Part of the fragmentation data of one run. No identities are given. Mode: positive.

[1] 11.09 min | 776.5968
peak_list = [(117.9599, 14), (140.9725, 14), (157.0105, 19), (184.0735, 23), (195.0027, 18), (200.0267, 15), (201.1068, 14), (267.1763, 21), (301.2003, 8), (324.2441, 10), (335.2541, 13), (337.2275, 12), (384.2523, 8), (403.1940, 8), (420.2721, 9), (440.9989, 10), (477.3855, 9), (518.3261, 8), (535.3497, 16), (546.3705, 10), (551.4940, 22), (553.4476, 8), (571.0371, 12), (595.4661, 11), (613.0560, 15), (618.4556, 14), (636.9651, 8), (666.4444, 9), (708.6102, 100), (709.6152, 49), (710.6115, 13), (773.1422, 9), (773.6420, 8), (774.5635, 14), (774.6254, 10), (775.0835, 17)]

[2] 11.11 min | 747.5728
peak_list = [(111.1139, 2), (115.0369, 1), (140.1567, 1), (142.9386, 1), (184.0928, 1), (195.0035, 17), (233.1551, 1), (243.0604, 1), (263.0547, 2), (299.2498, 1), (323.0965, 1), (357.2181, 2), (413.3661, 2), (442.3248, 2), (445.3305, 1), (510.0190, 1), (521.2963, 1), (522.3108, 1), (523.3233, 2), (524.3027, 1), (525.3234, 1), (551.5068, 2), (551.7612, 1), (634.4224, 1), (635.4459, 15), (636.3974, 2), (636.4571, 4), (636.5168, 1), (637.4507, 1), (637.5182, 1), (677.5614, 2), (680.5516, 1), (735.2275, 1), (744.5418, 1), (745.5519, 11), (747.5732, 100)]

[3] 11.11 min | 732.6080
peak_list = [(99.0415, 6), (195.0008, 12), (217.1161, 4), (273.1864, 7), (292.1932, 8), (315.0855, 7), (315.1750, 4), (331.1839, 9), (366.1121, 4), (392.9158, 6), (401.2550, 6), (429.0779, 4), (433.0923, 6), (461.1938, 7), (561.1053, 7), (575.2240, 6), (589.5847, 5), (593.5023, 4), (594.5392, 8), (596.4626, 7), (606.4723, 6), (662.6047, 9), (676.6006, 11), (678.5615, 6), (684.3943, 5), (691.0510, 9), (692.9968, 6), (698.4085, 6), (715.6047, 6), (728.5219, 6), (728.9927, 6), (729.2377, 5), (729.4969, 8), (729.5949, 6), (730.5615, 13), (732.6140, 100)]

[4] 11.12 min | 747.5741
peak_list = [(149.1366, 2), (184.0776, 3), (195.0028, 21), (259.1393, 1), (305.0579, 1), (398.4010, 1), (399.2792, 2), (411.2006, 2), (417.2369, 1), (419.2106, 1), (433.3868, 1), (440.9272, 1), (503.2937, 2), (505.3148, 2), (521.3088, 2), (523.3238, 6), (524.3276, 5), (551.5096, 6), (577.6441, 1), (589.5014, 1), (593.5206, 1), (610.5109, 2), (633.4529, 2), (634.4456, 2), (635.3068, 1), (635.4490, 13), (636.4650, 7), (637.4547, 5), (674.5518, 2), (679.5485, 1), (706.4818, 1), (744.4781, 2), (744.5791, 2), (745.5637, 9), (745.6555, 1), (747.5768, 100)]

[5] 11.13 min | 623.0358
peak_list = [(131.0323, 10), (168.0032, 28), (168.9707, 15), (185.9792, 10), (186.9628, 12), (211.0780, 14), (219.1367, 11), (266.9621, 10), (280.0736, 8), (291.9360, 12), (322.2523, 9), (331.9532, 13), (352.0209, 14), (352.9391, 11), (353.9853, 12), (393.8986, 10), (393.9733, 23), (415.9731, 19), (430.0217, 8), (437.9677, 9), (455.9865, 22), (475.9981, 26), (476.0402, 10), (477.7352, 9), (477.9846, 44), (539.9248, 8), (540.0063, 81), (541.0125, 39), (547.4060, 11), (558.0129, 39), (588.8608, 8), (620.5900, 9), (621.1249, 9), (621.3115, 16), (621.3986, 14), (623.0349, 100)]

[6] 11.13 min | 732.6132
peak_list = [(164.9213, 8), (172.9962, 14), (174.9926, 6), (195.0041, 21), (227.0423, 7), (248.1309, 5), (335.2145, 6), (336.2128, 5), (361.1961, 6), (367.2640, 6), (408.2864, 9), (447.0141, 5), (463.9210, 5), (474.2950, 5), (477.0079, 10), (549.3429, 8), (579.4177, 10), (595.2449, 8), (595.4672, 6), (598.4895, 6), (610.4642, 5), (619.4439, 6), (631.4952, 9), (633.9786, 5), (647.9932, 6), (661.5995, 9), (670.9971, 8), (685.4496, 7), (693.0040, 10), (693.4063, 5), (715.5733, 6), (730.4957, 5), (730.5733, 6), (730.6371, 8), (730.7173, 6), (732.6100, 100)]

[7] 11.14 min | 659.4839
peak_list = [(189.0567, 7), (205.0399, 8), (242.9920, 8), (254.9861, 9), (301.2161, 4), (325.9874, 11), (457.0033, 7), (486.9190, 7), (546.3710, 7), (569.2543, 7), (585.4108, 5), (591.4921, 100), (592.5100, 25), (593.4989, 6), (594.0085, 10), (596.0042, 5), (621.4800, 5), (625.4866, 5), (655.2405, 5), (656.5655, 5), (657.5538, 7), (657.6282, 11)]

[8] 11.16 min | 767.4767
peak_list = [(176.9922, 12), (181.1001, 12), (195.0548, 9), (198.9733, 100), (199.0126, 17), (241.0643, 9), (265.2132, 11), (272.8969, 11), (287.1918, 9), (365.2055, 12), (413.3449, 12), (423.1735, 10), (475.2395, 7), (491.2535, 9), (497.2288, 19), (498.0129, 13), (519.1800, 13), (535.6796, 14), (552.6409, 13), (573.0616, 8), (615.8514, 9), (641.4991, 9), (679.4927, 10), (699.5966, 11), (708.4363, 9), (721.4462, 14), (722.3408, 9), (763.4941, 8), (763.5844, 15), (763.6525, 13), (763.8589, 27), (764.0206, 15), (764.6378, 9), (765.4523, 10), (765.5903, 9), (767.4760, 32)]

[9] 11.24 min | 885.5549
peak_list = [(176.9158, 8), (216.1355, 7), (253.0692, 9), (303.1772, 7), (321.0490, 8), (409.2901, 11), (473.2441, 8), (542.3793, 6), (575.2594, 8), (576.2529, 20), (609.1540, 4), (609.2866, 11), (646.9844, 7), (683.9962, 5), (702.9857, 4), (718.4433, 8), (719.6013, 6), (747.5918, 4), (768.4388, 3), (774.9880, 6), (802.5431, 5), (803.9973, 8), (826.5118, 4), (836.1120, 8), (843.0850, 8), (847.8376, 6), (882.6593, 5), (882.6940, 7), (883.3558, 8), (885.5557, 100)]

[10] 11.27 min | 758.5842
peak_list = [(135.1124, 8), (166.1577, 5), (195.0022, 6), (207.1701, 4), (277.1814, 5), (291.1932, 5), (317.2231, 4), (406.1780, 5), (461.3507, 4), (472.2971, 5), (574.3035, 4), (582.3973, 7), (589.4360, 4), (599.4968, 7), (650.5194, 5), (690.6035, 100), (691.1113, 4), (691.5973, 50), (692.6105, 6), (701.5858, 5), (706.8135, 4), (712.5751, 6), (712.6115, 4), (740.8032, 6), (755.1005, 4), (755.5956, 11), (756.9797, 4)]

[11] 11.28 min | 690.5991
peak_list = [(182.0615, 10), (215.0142, 6), (279.1413, 10), (289.1707, 8), (318.0275, 8), (352.2352, 7), (405.2080, 5), (419.2789, 4), (455.9903, 9), (518.3069, 4), (536.9260, 4), (540.0097, 6), (541.4997, 9), (563.4786, 10), (564.4709, 5), (570.9760, 5), (575.4985, 9), (576.4214, 11), (583.2867, 9), (607.4629, 4), (637.0018, 5), (643.4489, 4), (687.4706, 5), (687.5440, 8), (687.7284, 5), (690.6003, 100)]

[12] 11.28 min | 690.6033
peak_list = [(211.0094, 6), (248.0404, 6), (327.0733, 7), (335.9923, 5), (359.0548, 9), (381.4678, 6), (389.0840, 8), (433.0035, 4), (439.2288, 5), (475.0178, 5), (477.1640, 8), (550.9933, 6), (559.3353, 9), (563.4572, 8), (575.4173, 4), (575.4875, 6), (604.4113, 4), (619.5936, 7), (621.4169, 5), (621.9858, 6), (628.4094, 6), (628.9593, 4), (648.0789, 6), (649.0390, 5), (674.5216, 4), (686.9921, 9), (687.4302, 3), (687.5605, 6), (688.7550, 5), (690.5956, 100)]

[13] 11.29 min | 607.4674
peak_list = [(127.0623, 21), (158.9595, 26), (235.0540, 12), (255.1145, 9), (396.3174, 6), (470.9300, 9), (471.0468, 12), (503.3637, 7), (539.0228, 7), (563.4045, 7), (563.4745, 100), (564.4756, 46), (565.5026, 12), (565.9998, 10), (575.4503, 7), (604.3625, 8), (604.4214, 9), (604.5267, 7)]

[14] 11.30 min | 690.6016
peak_list = [(139.9630, 6), (149.1320, 6), (283.1906, 9), (301.2561, 6), (302.1075, 4), (323.2327, 5), (327.2347, 9), (413.3823, 7), (445.3259, 4), (463.3488, 4), (483.9876, 7), (488.5078, 7), (563.4852, 5), (564.2980, 7), (564.4857, 7), (573.4936, 5), (603.4218, 6), (605.3240, 6), (622.0233, 9), (629.0079, 7), (648.9989, 5), (670.5681, 5), (687.5659, 9), (688.4568, 12), (688.5069, 6), (688.5548, 6), (688.6053, 9), (690.6030, 100)]

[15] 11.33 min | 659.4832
peak_list = [(282.2779, 7), (317.9437, 9), (335.2611, 18), (389.3705, 12), (458.0086, 10), (479.0363, 8), (533.2269, 6), (545.4213, 8), (575.0021, 16), (591.5024, 100), (592.5044, 27), (593.5378, 15), (597.2254, 7), (615.5574, 11), (642.5812, 4), (643.5336, 8), (656.4028, 10)]

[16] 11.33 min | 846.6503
peak_list = [(147.1116, 8), (300.1178, 3), (394.2267, 5), (419.1430, 3), (424.2248, 4), (465.4448, 3), (467.0002, 4), (520.3190, 4), (551.0300, 4), (553.0532, 8), (602.4445, 6), (604.4649, 4), (627.5052, 5), (654.0090, 5), (700.5772, 5), (709.1777, 4), (723.0217, 5), (726.3336, 4), (730.5668, 4), (731.3426, 3), (735.5382, 6), (757.6035, 6), (777.0884, 4), (779.5197, 5), (781.5397, 4), (785.5088, 6), (828.5817, 6), (833.8210, 3), (843.5416, 3), (843.5806, 5), (843.6604, 5), (844.0634, 4), (844.5333, 11), (844.6866, 7), (845.0583, 3), (846.6453, 100)]

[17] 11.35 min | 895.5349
peak_list = [(159.9451, 15), (194.9963, 18), (337.1573, 16), (419.3142, 14), (461.2203, 7), (462.9819, 11), (481.6945, 5), (540.1642, 16), (540.2262, 10), (541.1617, 19), (541.2222, 100), (542.2260, 67), (542.2782, 13), (543.2332, 12), (617.2325, 24), (618.2822, 12), (619.2532, 8), (679.9937, 13), (691.5847, 15), (710.5355, 13), (726.9788, 8), (727.6024, 20), (761.6048, 11), (787.5311, 10), (830.8979, 13), (852.9214, 6), (891.6069, 18), (891.6699, 6), (892.6188, 28), (893.4921, 10)]

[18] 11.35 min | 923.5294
peak_list = [(232.1050, 15), (432.9895, 11), (467.2228, 10), (479.0138, 16), (518.2636, 10), (538.5327, 12), (551.2604, 9), (553.4548, 8), (585.2176, 12), (586.2355, 10), (595.1714, 9), (596.1934, 13), (601.2163, 14), (627.2824, 10), (645.2350, 100), (646.2316, 42), (646.2634, 27), (647.2303, 26), (649.3099, 11), (699.3812, 10), (784.4662, 13), (785.4642, 9), (785.5530, 9), (788.9932, 9), (839.0532, 10), (839.3331, 11), (888.6214, 9), (892.1019, 13), (919.5873, 9), (919.6658, 19), (919.7336, 16), (920.5555, 16), (921.5919, 9), (921.6412, 9), (921.7564, 9), (923.5311, 71)]

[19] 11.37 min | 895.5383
peak_list = [(175.1275, 5), (218.1077, 14), (226.9541, 6), (277.0000, 12), (300.0178, 14), (310.0265, 12), (355.0770, 13), (375.0372, 22), (508.4409, 11), (540.2440, 30), (541.2198, 100), (542.2279, 31), (546.1081, 10), (616.2369, 7), (617.2335, 17), (617.2538, 22), (617.3503, 9), (618.2347, 5), (623.2419, 6), (625.0093, 12), (658.3574, 12), (661.6116, 7), (689.4072, 8), (690.6112, 12), (704.0413, 16), (756.5665, 11), (767.0881, 11), (777.0206, 9), (808.9653, 14), (824.9898, 9), (825.0789, 9), (825.6293, 6), (871.9381, 12), (892.7200, 6), (893.5377, 5), (893.7844, 9)]

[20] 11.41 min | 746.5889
peak_list = [(149.1305, 6), (151.1517, 5), (184.0751, 5), (195.0030, 73), (195.0405, 5), (207.2099, 5), (253.2651, 5), (301.1254, 6), (367.1378, 6), (445.2321, 6), (481.0622, 4), (551.4997, 5), (552.5091, 9), (575.4879, 4), (605.1171, 6), (609.2294, 5), (611.5236, 4), (623.9614, 4), (634.4386, 6), (667.0201, 5), (678.4864, 5), (678.6036, 100), (679.6020, 22), (680.5626, 4), (680.6102, 15), (700.5868, 12), (703.5788, 4), (743.5247, 14), (743.5926, 12), (744.1533, 6), (744.3569, 7), (744.5115, 19), (744.5764, 7), (744.6182, 8), (744.6940, 6)]

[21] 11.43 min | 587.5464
peak_list = [(204.1361, 6), (204.9870, 5), (313.1332, 11), (457.2429, 7), (497.2788, 4), (506.1104, 9), (571.0428, 5), (579.6527, 5), (584.4866, 11), (586.0216, 9), (587.5497, 100)]

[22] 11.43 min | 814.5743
peak_list = [(140.9687, 8), (216.0250, 6), (218.0354, 4), (316.1874, 6), (496.0233, 5), (531.6927, 4), (638.1100, 6), (668.4963, 7), (677.2875, 5), (677.6307, 4), (678.6160, 100), (679.2744, 6), (679.4606, 4), (679.6039, 40), (680.4885, 5), (680.6010, 11), (681.2810, 5), (681.6129, 5), (688.9188, 5), (744.6368, 6), (747.5668, 6), (748.6356, 7), (751.5430, 7), (763.5356, 6), (811.3254, 4), (812.6856, 5)]

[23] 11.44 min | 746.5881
peak_list = [(195.0034, 16), (678.5980, 100), (679.6050, 51), (680.6018, 9), (744.4838, 5)]

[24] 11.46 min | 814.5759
peak_list = [(131.0293, 8), (248.0430, 9), (255.0887, 6), (293.1759, 6), (320.2251, 6), (346.2437, 9), (387.1876, 7), (416.3546, 6), (418.1715, 4), (421.3083, 8), (513.9962, 5), (529.3229, 6), (545.3472, 5), (558.4910, 7), (638.4399, 4), (677.0450, 5), (678.5958, 100), (679.6008, 43), (680.6116, 27), (684.5864, 6), (686.6010, 6), (689.9282, 10), (735.9120, 8), (744.6407, 5), (745.0397, 4), (746.4879, 4), (774.9736, 4), (812.4264, 5), (812.7415, 7)]

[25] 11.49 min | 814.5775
peak_list = [(124.0952, 9), (304.1568, 9), (372.9034, 12), (449.2605, 8), (476.1272, 12), (477.0072, 8), (535.9838, 10), (536.1998, 14), (540.0720, 7), (564.7357, 8), (579.9518, 4), (599.9908, 12), (601.1413, 6), (614.4267, 10), (659.1168, 10), (668.2261, 6), (678.1124, 8), (678.4030, 9), (678.6022, 100), (679.5356, 10), (679.5978, 62), (680.1622, 8), (680.4402, 7), (680.5959, 11), (681.2617, 5), (701.5885, 10), (734.6373, 8), (741.5905, 8), (748.6331, 7), (749.5254, 9), (749.6011, 10), (750.9455, 9), (769.5756, 7), (771.6402, 8), (811.5009, 5), (812.6244, 5)]

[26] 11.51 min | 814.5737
peak_list = [(238.0375, 8), (299.9886, 12), (304.9734, 5), (355.0829, 6), (373.2469, 12), (379.2783, 9), (398.9679, 6), (453.0140, 8), (476.9738, 12), (492.9439, 9), (493.0341, 7), (565.4852, 7), (587.1296, 8), (653.9646, 5), (674.7232, 5), (676.5233, 14), (677.6187, 5), (678.6105, 100), (679.3767, 13), (679.6094, 47), (680.6164, 10), (694.5075, 9), (705.6041, 10), (707.2135, 8), (723.2468, 5), (745.7542, 15), (746.5887, 6), (746.6339, 14), (747.6454, 7), (748.6360, 23), (749.6286, 10), (771.3278, 8), (773.6362, 5), (773.7215, 5), (811.6995, 11), (812.3976, 6)]

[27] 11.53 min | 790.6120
peak_list = [(130.0858, 6), (158.9650, 4), (162.9298, 5), (223.0129, 4), (302.2153, 7), (326.0020, 7), (337.1605, 6), (341.2727, 5), (384.2483, 4), (420.2784, 6), (421.2793, 8), (721.6072, 13), (722.6299, 100), (723.6304, 35), (724.6400, 6), (725.5975, 4), (749.7546, 4), (788.5499, 4), (788.6217, 5)]

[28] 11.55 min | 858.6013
peak_list = [(161.0987, 10), (235.1225, 6), (283.0190, 5), (404.9653, 6), (420.2771, 6), (427.3285, 6), (508.6137, 4), (510.1080, 5), (575.4963, 5), (605.2241, 8), (688.9745, 5), (721.6790, 6), (722.5563, 8), (722.6226, 100), (723.2446, 5), (723.6226, 32), (724.6398, 11), (787.9863, 4), (789.6505, 5), (815.9517, 4), (854.6702, 5), (855.4137, 7)]

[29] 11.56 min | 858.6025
peak_list = [(204.0605, 11), (283.0224, 4), (288.1167, 7), (291.9976, 5), (315.1925, 6), (332.1610, 4), (377.2756, 10), (398.4744, 5), (420.2706, 17), (421.2653, 10), (431.2119, 7), (452.9613, 6), (454.9870, 7), (486.9836, 8), (540.4251, 5), (575.5127, 6), (588.5419, 9), (606.2461, 11), (710.6492, 4), (719.5786, 11), (722.6219, 100), (723.5533, 7), (723.6339, 63), (724.5641, 5), (724.6252, 18), (725.6415, 5), (731.4662, 5), (740.4681, 4), (745.3957, 11), (746.5952, 9), (747.6119, 6), (751.6207, 9), (755.5145, 5), (854.6927, 6)]

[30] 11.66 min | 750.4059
peak_list = [(709.3817, 100), (710.3809, 43), (711.3762, 40), (712.3831, 9), (746.6150, 9), (747.6254, 10), (748.6094, 4)]

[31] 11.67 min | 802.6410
peak_list = [(146.1058, 13), (146.9829, 15), (155.9815, 12), (169.0499, 12), (190.0207, 14), (200.0228, 16), (222.0042, 11), (241.0744, 14), (263.2179, 14), (276.0446, 9), (302.1214, 13), (329.2180, 10), (381.2567, 9), (384.1574, 17), (395.1454, 11), (443.3365, 11), (443.3836, 12), (461.2100, 13), (475.2849, 18), (482.3396, 12), (498.3896, 12), (529.3282, 9), (529.3765, 13), (530.3922, 14), (531.3467, 10), (560.5135, 9), (660.4413, 12), (730.5623, 13), (734.6635, 100), (735.6687, 93), (736.6727, 16), (740.0803, 9), (744.5108, 15), (756.6480, 12), (799.1045, 10), (800.2983, 14)]

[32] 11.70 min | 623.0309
peak_list = [(229.9227, 9), (232.9231, 17), (265.9344, 10), (281.2401, 11), (289.9437, 12), (293.0082, 9), (331.9701, 12), (351.9503, 11), (352.3396, 12), (393.9368, 8), (393.9704, 19), (395.9644, 15), (411.9944, 8), (413.9670, 9), (414.0212, 13), (415.9757, 8), (438.9881, 8), (455.9740, 15), (457.9850, 24), (458.0716, 13), (462.3090, 9), (475.9837, 32), (477.9063, 8), (477.9753, 11), (540.0060, 100), (541.4466, 15), (558.0303, 38), (559.0363, 10), (567.4879, 8), (574.3544, 8), (579.0454, 11), (579.2946, 8), (580.9330, 8), (585.5793, 8), (620.3926, 15), (621.4839, 8)]

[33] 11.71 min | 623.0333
peak_list = [(180.9447, 5), (186.0144, 6), (204.9665, 8), (211.2033, 10), (212.9208, 5), (223.1309, 6), (238.9112, 7), (267.9081, 6), (273.1057, 7), (288.9947, 5), (294.0825, 6), (309.9988, 9), (329.9515, 9), (331.9588, 12), (353.2794, 7), (371.9654, 8), (377.0099, 8), (393.9720, 17), (394.0645, 5), (404.9612, 8), (413.9820, 14), (418.2053, 10), (455.9898, 10), (457.9791, 9), (475.9850, 10), (477.9962, 21), (478.9797, 15), (484.4211, 5), (540.0107, 57), (540.0558, 8), (541.0105, 13), (558.0129, 27), (619.3706, 7), (620.3901, 5), (621.4595, 11), (623.0375, 100)]

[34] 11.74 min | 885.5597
peak_list = [(132.9855, 8), (195.0006, 6), (238.9631, 6), (255.9448, 9), (474.1907, 19), (479.8281, 10), (547.2256, 16), (548.2325, 6), (575.1481, 5), (580.2698, 6), (604.5411, 8), (606.2423, 6), (607.2551, 100), (608.2531, 25), (609.2800, 7), (715.0157, 13), (734.6531, 4), (746.7646, 7), (761.6761, 6), (765.1320, 5), (774.5374, 6), (802.1302, 5), (815.0240, 9), (823.6357, 12), (824.6315, 6), (841.4019, 7), (858.5565, 12), (876.1175, 5), (881.4867, 5), (881.6035, 8), (882.5197, 9), (882.6980, 13)]

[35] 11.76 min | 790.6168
peak_list = [(158.9627, 8), (162.0275, 8), (189.0393, 8), (248.0637, 5), (335.2171, 8), (380.0959, 6), (420.2364, 7), (420.2831, 8), (544.9982, 5), (582.9936, 5), (583.2761, 4), (722.5560, 5), (722.6282, 100), (722.9651, 5), (723.3208, 4), (723.5545, 8), (723.6291, 40), (724.5560, 5), (724.6262, 15), (725.6518, 6), (787.4968, 5), (787.6580, 6)]

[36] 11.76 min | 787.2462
peak_list = [(185.9844, 10), (187.1512, 11), (304.9829, 10), (319.2275, 7), (337.0135, 12), (341.2442, 8), (347.1681, 10), (402.2573, 17), (420.2706, 23), (433.2958, 14), (435.3141, 11), (491.3811, 12), (504.2513, 9), (535.3867, 11), (550.9803, 10), (570.4048, 8), (589.2556, 7), (622.5079, 8), (701.9676, 12), (722.6273, 100), (723.6531, 22), (725.5004, 7), (739.4161, 17), (740.4387, 12), (742.3539, 8), (743.4445, 6), (744.5874, 10), (745.9691, 8), (753.5997, 8), (764.5414, 9), (774.6335, 9), (783.5824, 9), (783.8918, 10), (784.1176, 32), (784.4810, 16), (785.5078, 16)]

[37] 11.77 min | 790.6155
peak_list = [(129.1045, 10), (158.9631, 10), (161.1249, 12), (162.0101, 10), (162.0373, 16), (174.9955, 10), (238.0397, 8), (344.2520, 13), (365.2587, 12), (420.2724, 17), (463.2795, 9), (469.1978, 8), (485.2831, 8), (486.2427, 8), (547.9001, 9), (560.3876, 12), (577.4977, 11), (649.5269, 8), (654.9840, 11), (689.4502, 8), (711.3518, 10), (719.5978, 8), (721.8436, 18), (722.4193, 8), (722.6229, 100), (723.6322, 70), (724.4745, 8), (724.6312, 10), (742.5922, 10), (743.4603, 9), (744.6229, 13), (747.0276, 10), (786.5233, 11), (788.2080, 13), (788.3017, 10), (788.5166, 9)]

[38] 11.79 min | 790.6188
peak_list = [(117.0891, 7), (162.9800, 6), (221.7407, 6), (233.9318, 8), (323.0939, 6), (359.1789, 9), (407.2213, 7), (420.2639, 12), (421.2748, 13), (437.2087, 6), (451.3246, 8), (511.2143, 11), (557.3459, 5), (587.5355, 5), (589.5355, 12), (674.8464, 8), (675.5740, 6), (694.1660, 8), (699.9861, 14), (705.6196, 6), (709.3929, 7), (714.4911, 6), (718.6292, 6), (719.4880, 6), (720.5811, 9), (721.7056, 6), (722.6217, 100), (722.7949, 6), (723.4648, 6), (723.6280, 51), (723.8779, 6), (727.4868, 6), (728.0015, 7), (774.6077, 6), (787.6512, 5), (788.6332, 7)]

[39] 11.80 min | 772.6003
peak_list = [(117.9614, 6), (161.0156, 4), (195.0067, 11), (195.0745, 5), (239.2316, 4), (360.2482, 5), (535.9337, 5), (579.5609, 4), (601.5071, 4), (704.5025, 5), (704.5439, 8), (704.6126, 100), (705.6134, 36), (706.6176, 13), (725.1761, 7), (725.5560, 4), (726.5943, 4), (727.5956, 4), (770.4725, 6), (772.5949, 4)]

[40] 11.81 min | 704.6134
peak_list = [(153.0902, 3), (179.0118, 8), (364.9866, 7), (368.0157, 4), (403.9340, 4), (439.0671, 10), (469.3083, 5), (487.2810, 5), (506.3063, 8), (545.4910, 6), (561.4981, 3), (571.3077, 7), (573.9874, 8), (589.2111, 5), (617.5797, 7), (622.0352, 11), (623.0289, 4), (624.0841, 8), (635.0059, 4), (635.1538, 11), (639.0339, 6), (663.4573, 4), (695.8991, 5), (702.5171, 5), (702.5858, 5), (704.6205, 100)]

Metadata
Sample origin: Trachymyrmex septentrionalis fungus garden (with Leucoagaricus fungus)
Instrument: maXis
This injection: material: fungus garden; health: healthy; latitude and longitude as deposited: 34.58 N, 78.45 W; extract: dichloromethane-methanol 2:1; method: UPLC C18 reversed phase, maXis Q-TOF, ESI positive; setting: North Carolina (colony collection site)
Project: Fungus-growing T. septentrionalis Gardens Extracts LC-MS/MS
